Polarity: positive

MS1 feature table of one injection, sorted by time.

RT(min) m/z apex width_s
14.14 140.997 4.3e1 4
14.14 117.966 1.1e1 6
14.14 873.447 1.0e1 4
14.15 702.541 1.1e1 5
14.16 256.920 1.3e1 3
14.16 452.410 1.2e1 6
14.16 443.336 1.0e1 8
14.16 112.090 7.2e0 4
14.16 243.894 4.1e1 5
14.16 101.509 1.3e1 12
14.17 702.557 1.1e1 10
14.19 156.994 1.0e1 5
14.20 245.886 2.4e1 4
14.21 186.986 4.0e1 13
14.21 746.568 9.1e0 4
14.21 533.401 7.5e0 5
14.21 497.322 4.1e1 3
14.21 113.971 2.0e1 5
14.21 578.562 1.3e1 6
14.22 113.018 3.7e1 55
14.22 241.892 1.8e1 6
14.22 271.089 1.3e1 4
14.23 224.000 2.2e1 3
14.23 141.962 2.2e1 4
14.23 335.265 2.1e1 4
14.23 813.392 1.7e1 4
14.23 498.336 1.1e1 5
14.23 818.526 9.1e0 11
14.23 158.988 8.1e0 5
14.24 734.459 2.2e1 7
14.24 385.196 1.7e1 7
14.24 614.492 1.7e1 5
14.24 927.238 1.1e1 4
14.25 532.413 3.3e1 7
14.25 115.969 3.1e1 16
14.25 572.509 8.1e0 3
14.26 182.971 3.6e1 10
14.26 101.074 2.1e1 21
14.26 165.991 1.4e1 5
14.26 271.201 1.2e1 5
14.26 101.966 9.1e0 3
14.26 594.607 9.1e0 4
14.27 245.888 2.6e1 7
14.27 144.988 1.5e1 9
14.27 313.904 1.3e1 7
14.27 384.198 3.6e1 5
14.27 125.974 8.2e0 3
14.28 728.514 2.2e1 3
14.28 433.247 2.1e1 3
14.28 355.293 1.6e1 5
14.28 576.562 1.3e1 4
14.29 263.242 3.1e1 6
14.29 482.416 8.3e0 4
14.29 575.412 8.1e0 5
14.31 633.415 2.8e1 3
14.32 158.970 1.6e1 6
14.32 534.497 8.1e0 6
14.32 141.001 4.8e1 15
14.32 186.984 4.1e1 12
14.32 165.993 1.4e1 3
14.32 156.995 1.2e1 7
14.34 113.967 1.5e1 10
14.35 114.017 1.2e1 11
14.36 110.980 8.1e0 6
14.37 142.993 2.4e1 7
14.37 839.506 1.4e1 7
14.37 313.915 9.1e0 8
14.38 580.580 1.1e1 7
14.38 101.010 1.2e1 11
14.38 604.574 1.1e1 8
14.38 566.571 1.1e1 6
14.38 582.599 1.0e1 5
14.38 258.916 9.1e0 6
14.39 112.520 3.5e1 35
14.39 453.800 1.0e1 9
14.39 634.625 8.1e0 4
14.39 464.428 7.9e0 4
14.41 245.887 2.8e1 11
14.41 510.506 9.1e0 3
14.42 140.999 4.5e1 7
14.42 408.360 8.5e0 4
14.42 552.566 8.1e0 5
14.43 241.895 2.4e1 8
14.43 778.558 1.2e1 7
14.43 417.250 9.1e0 7
14.44 165.994 2.1e1 4
14.44 338.351 1.0e1 3
14.45 182.969 3.1e1 2
14.45 284.914 2.1e1 3
14.45 634.639 1.1e1 5
14.45 125.970 9.1e0 14
14.46 141.962 2.6e1 7
14.46 566.578 1.5e1 4
14.46 572.486 1.0e1 3
14.46 468.463 1.0e1 4
14.47 630.609 9.1e0 5
14.47 546.518 9.1e0 5
14.47 596.637 8.1e0 4
14.48 142.996 2.5e1 11
14.48 145.956 2.4e1 4
14.48 618.605 1.0e1 6
14.48 778.554 1.0e1 7
14.49 165.997 1.8e1 8
14.49 606.599 1.0e1 3
14.49 161.979 8.1e0 3
14.49 873.442 1.2e1 4
14.50 271.097 3.5e1 4
14.50 538.534 1.2e1 4
14.51 141.990 4.5e1 9
14.51 223.995 2.9e1 14
14.51 537.201 2.0e1 5
14.52 542.196 2.0e1 10
14.52 554.550 1.4e1 3
14.52 578.561 1.4e1 5
14.52 378.373 9.1e0 4
14.53 182.972 3.2e1 8
14.53 101.075 2.5e1 13
14.53 685.144 1.8e1 7
14.53 641.134 1.2e1 4
14.53 524.522 1.0e1 6
14.54 817.523 2.3e1 4
14.54 641.110 1.6e1 4
14.54 640.141 1.3e1 3
14.54 101.012 8.4e0 17
14.54 537.193 2.7e1 2
14.54 580.597 1.6e1 4
14.54 966.567 1.5e1 6
14.54 576.566 1.4e1 2
14.54 286.914 1.2e1 5
14.54 818.537 1.0e1 3
14.54 117.964 1.0e1 9
14.54 512.223 8.1e0 5
14.55 758.547 8.1e0 4
14.56 156.993 1.1e1 6
14.56 149.025 8.1e0 5
14.57 492.466 1.9e1 5
14.57 433.248 1.7e1 5
14.57 540.567 8.1e0 7
14.58 483.279 4.8e1 12
14.58 290.614 3.6e1 9
14.58 138.984 1.3e1 14
14.58 574.537 1.0e1 4
14.58 154.980 8.1e0 8
14.58 540.697 8.1e0 7
14.59 312.265 3.0e1 6
14.59 313.919 1.4e1 7
14.60 506.266 3.2e1 17
14.60 113.970 1.5e1 5
14.60 480.472 1.3e1 4
14.60 408.369 1.3e1 3
14.60 526.444 1.2e1 8
14.60 965.538 3.8e1 5
14.60 947.541 1.3e1 9
14.60 520.493 1.3e1 7
14.60 511.730 1.1e1 7
14.61 270.604 3.2e1 9
14.61 639.127 3.0e1 8
14.61 578.201 2.1e1 8
14.61 291.613 1.7e1 9
14.61 608.633 1.7e1 12
14.61 546.507 1.3e1 2
14.61 604.590 9.1e0 6
14.62 156.998 1.2e1 4
14.63 543.200 1.7e1 13
14.63 548.531 1.4e1 4
14.63 182.196 1.2e1 14
14.63 688.695 1.0e1 6
14.63 619.623 8.1e0 5
14.64 312.271 2.6e1 4
14.64 715.217 8.1e0 4
14.65 540.205 3.8e1 8
14.65 537.196 3.3e1 5
14.65 113.966 2.1e1 4
14.65 622.637 1.9e1 7
14.65 482.464 1.5e1 6
14.65 568.590 1.4e1 4
14.65 542.188 1.4e1 6
14.65 284.918 2.1e1 8
14.66 511.233 1.7e1 4
14.66 966.555 1.4e1 3
14.66 158.961 1.1e1 7
14.66 291.115 1.1e1 4
14.66 247.885 7.1e0 6
14.67 638.309 3.7e1 4
14.67 270.602 2.0e1 5
14.67 839.491 1.3e1 7
14.67 558.498 9.1e0 4
14.68 590.577 1.4e1 13
14.68 622.611 1.0e1 4
14.69 541.199 3.6e1 5
14.69 223.996 2.7e1 9
14.69 313.906 1.5e1 5
14.69 630.594 1.0e1 4
14.70 467.280 1.7e1 6
14.70 586.537 1.7e1 4
14.70 662.664 1.3e1 5
14.71 634.631 1.7e1 6
14.71 592.602 1.5e1 7
14.71 291.611 1.3e1 4
14.71 689.676 1.0e1 3
14.72 186.987 3.5e1 17
14.72 312.268 1.4e1 5
14.72 480.460 1.4e1 6
14.72 101.510 1.1e1 9
14.72 544.508 1.0e1 7
14.73 141.000 4.0e1 20
14.73 494.475 2.0e1 5
14.73 620.632 1.3e1 5
14.73 140.965 1.2e1 4
14.73 623.633 9.1e0 7
14.74 520.488 1.8e1 5
14.74 604.590 1.4e1 9
14.74 538.532 1.4e1 4
14.74 817.525 1.3e1 9
14.74 137.969 8.1e0 6
14.75 635.641 1.4e1 5
14.75 454.455 1.3e1 7
14.75 778.562 1.1e1 6
14.75 246.892 1.0e1 6
14.76 578.570 1.7e1 2
14.76 522.521 1.9e1 4
14.77 571.491 1.8e1 5
14.77 552.560 1.8e1 5
14.77 138.981 1.6e1 8
14.77 544.488 8.1e0 4
14.78 566.577 1.9e1 7
14.78 540.555 1.4e1 2
14.78 178.997 1.0e1 5
14.79 526.535 1.5e1 5
14.79 644.604 1.0e1 4
14.79 185.996 9.4e0 10
14.80 113.020 3.7e1 4
14.80 564.552 1.8e1 12
14.80 506.486 1.7e1 5
14.80 482.482 1.6e1 11
14.80 535.522 1.4e1 5
14.80 536.201 9.1e0 5
14.81 532.483 1.4e1 8
14.81 313.913 1.3e1 7
14.81 302.983 1.1e1 3
14.82 634.635 1.8e1 5
14.82 468.463 1.7e1 6
14.82 574.531 1.4e1 4
14.82 610.664 1.2e1 5
14.82 543.202 1.1e1 5
14.82 270.602 1.0e1 4
14.82 512.408 9.5e0 5
14.82 141.962 2.4e1 11
14.82 560.528 2.1e1 9
14.82 518.476 1.5e1 3
14.82 114.019 1.3e1 4
14.83 539.204 3.2e1 4
14.83 165.996 2.6e1 5
14.83 142.997 1.7e1 5
14.83 594.612 1.6e1 6
14.83 630.611 1.6e1 7
14.83 588.572 1.3e1 4
14.83 182.200 1.3e1 5
14.84 622.632 1.7e1 5
14.84 646.628 1.4e1 3
14.85 483.278 9.1e0 5
14.86 223.994 2.6e1 6
14.86 618.617 1.7e1 6
14.87 314.284 2.4e1 4
14.87 598.648 1.0e1 4
14.87 380.342 9.1e0 3
14.87 554.580 1.7e1 3
14.87 551.537 1.4e1 7
14.87 818.566 8.1e0 4
14.87 565.551 8.1e0 5
14.87 677.690 8.1e0 4
14.88 186.983 3.9e1 4
14.88 536.525 2.3e1 5
14.88 620.619 2.3e1 3
14.88 270.103 1.5e1 3
14.88 607.610 1.3e1 4
14.88 291.616 9.1e0 6
14.89 507.279 3.2e1 7
14.89 568.582 2.1e1 4
14.89 650.656 1.5e1 5
14.89 549.541 1.2e1 4
14.89 470.499 1.0e1 7
14.89 579.577 1.0e1 6
14.89 743.500 8.1e0 5
14.89 619.447 7.1e0 3
14.90 510.507 2.5e1 3
14.90 494.478 2.2e1 9
14.90 618.601 2.0e1 3
14.90 583.615 8.1e0 4
14.91 648.657 1.6e1 8
14.91 530.480 1.2e1 4
14.91 518.479 1.2e1 5
14.91 638.667 1.2e1 5
14.91 167.994 9.1e0 3
14.91 628.599 8.1e0 6
14.92 482.472 2.2e1 7
14.92 562.542 2.1e1 3
14.92 443.350 1.1e1 5
14.92 602.573 1.0e1 6
14.93 484.491 1.6e1 3
14.93 480.467 1.5e1 6
14.93 497.493 1.4e1 7
14.93 625.635 1.1e1 3
14.93 715.212 9.1e0 4
14.93 468.298 7.2e0 8
14.93 284.915 3.8e1 9
14.93 142.995 3.2e1 9
14.93 496.492 2.5e1 8
14.93 592.589 2.2e1 8
14.93 485.300 2.1e1 3
14.93 639.628 8.8e0 3
14.94 158.965 2.1e1 2
14.94 156.996 1.3e1 14
14.94 103.961 1.2e1 3
14.94 556.588 8.1e0 4
14.95 616.593 1.6e1 6
14.95 354.948 8.1e0 5
14.96 245.889 3.6e1 12
14.96 101.076 2.8e1 5
14.96 520.495 2.6e1 9
14.96 580.585 2.6e1 8
14.96 582.606 2.0e1 3
14.96 543.213 1.7e1 11
14.96 581.599 1.3e1 6
14.97 145.960 4.2e1 12
14.97 100.961 1.4e1 10
14.98 550.536 3.1e1 6
14.98 467.285 2.3e1 4
14.98 534.513 2.0e1 14
14.98 608.611 2.0e1 5
14.98 539.203 1.6e1 4
14.98 641.150 1.4e1 5
14.98 567.571 1.3e1 4
14.98 658.644 1.2e1 5
14.98 580.597 3.4e1 6
14.98 282.284 3.1e1 9
14.98 568.590 1.9e1 10
14.98 560.526 1.6e1 4
14.98 583.609 1.1e1 3
14.98 102.128 9.1e0 5
14.98 102.507 8.4e0 5
14.99 314.276 2.1e1 5
14.99 596.610 1.9e1 9
14.99 224.998 1.3e1 7
14.99 113.520 1.0e1 6
14.99 270.101 8.1e0 2
15.00 606.604 2.5e1 4
15.00 620.625 2.4e1 8
15.00 508.504 2.3e1 4
15.00 543.227 2.1e1 4
15.00 632.625 1.9e1 4
15.00 690.700 1.6e1 5
15.00 542.561 1.2e1 9
15.00 126.966 7.1e0 3
15.01 524.522 3.4e1 8
15.01 337.177 2.7e1 5
15.01 539.543 1.6e1 7
15.01 478.432 8.7e0 5
15.02 562.550 2.3e1 6
15.02 540.549 2.1e1 5
15.02 480.453 1.8e1 8
15.02 630.602 1.6e1 7
15.03 541.210 4.8e1 16
15.03 566.574 2.5e1 11
15.03 494.487 2.0e1 5
15.03 618.596 2.0e1 5
15.03 167.991 1.5e1 7
15.04 507.275 4.8e1 4
15.04 582.599 2.1e1 5
15.04 644.620 1.9e1 5
15.04 873.457 1.3e1 5
15.04 141.964 4.0e1 4
15.04 508.496 2.6e1 10
15.04 546.507 2.4e1 4
15.04 158.964 2.2e1 4
15.04 468.473 1.4e1 5
15.04 240.892 1.2e1 4
15.05 578.579 2.8e1 9
15.05 588.557 1.9e1 4
15.06 314.287 2.1e1 5
15.06 449.276 1.5e1 5
15.06 185.998 1.2e1 10
15.06 555.567 1.0e1 3
15.07 145.961 4.7e1 6
15.07 100.964 2.0e1 8
15.07 467.291 2.0e1 5
15.07 183.964 1.2e1 4
15.08 623.635 2.4e1 4
15.08 585.514 1.0e1 5
15.08 570.603 1.0e1 13
15.08 696.636 8.1e0 4
15.09 620.612 2.5e1 7
15.09 644.613 1.7e1 3
15.09 103.961 1.7e1 5
15.09 466.436 1.6e1 4
15.09 511.512 1.5e1 7
15.09 735.472 1.5e1 6
15.09 302.908 1.1e1 5
15.09 354.930 9.1e0 3
15.09 625.674 7.5e0 6
